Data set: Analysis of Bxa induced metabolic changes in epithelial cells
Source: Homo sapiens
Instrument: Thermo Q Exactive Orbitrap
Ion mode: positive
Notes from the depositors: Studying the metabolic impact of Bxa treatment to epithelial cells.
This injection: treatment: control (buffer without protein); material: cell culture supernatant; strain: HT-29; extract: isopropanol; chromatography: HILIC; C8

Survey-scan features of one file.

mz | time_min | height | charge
196.170 | 10.65 | 2.4e5 | -
125.986 | 10.67 | 2.5e5 | -
523.002 | 10.75 | 2.3e5 | 3
196.170 | 10.76 | 2.4e5 | -
196.170 | 10.82 | 2.5e5 | -
196.170 | 10.88 | 2.6e5 | -
125.986 | 10.90 | 2.3e5 | -
537.677 | 10.96 | 2.1e5 | 3
196.170 | 10.98 | 2.5e5 | -
196.170 | 11.03 | 2.6e5 | -
125.986 | 11.04 | 2.3e5 | -
125.986 | 11.07 | 2.3e5 | -
198.185 | 11.18 | 3.5e5 | -
198.185 | 11.21 | 3.7e5 | -
125.986 | 11.23 | 2.3e5 | -
125.986 | 11.27 | 2.3e5 | -
125.986 | 11.35 | 2.2e5 | -
196.170 | 11.38 | 2.8e5 | -
125.986 | 11.38 | 2.1e5 | -
125.986 | 11.42 | 2.2e5 | -
189.160 | 11.45 | 1.6e6 | 1
196.170 | 11.52 | 2.6e5 | -
125.986 | 11.53 | 2.2e5 | -
196.170 | 11.61 | 2.7e5 | -
125.986 | 11.65 | 2.2e5 | -
196.170 | 11.67 | 2.6e5 | -
198.185 | 11.70 | 3.7e5 | -
196.170 | 11.71 | 2.8e5 | -
198.185 | 11.84 | 3.7e5 | -
125.986 | 11.84 | 2.1e5 | -
214.090 | 11.91 | 2.1e6 | -
125.986 | 11.94 | 2.1e5 | -
196.170 | 11.95 | 2.7e5 | -
118.086 | 12.02 | 2.9e5 | -
196.170 | 12.11 | 2.7e5 | -
118.086 | 12.13 | 2.5e5 | -
125.986 | 12.17 | 2.0e5 | -
198.185 | 12.20 | 3.8e5 | -
198.185 | 12.32 | 3.6e5 | -
196.170 | 12.32 | 2.7e5 | -
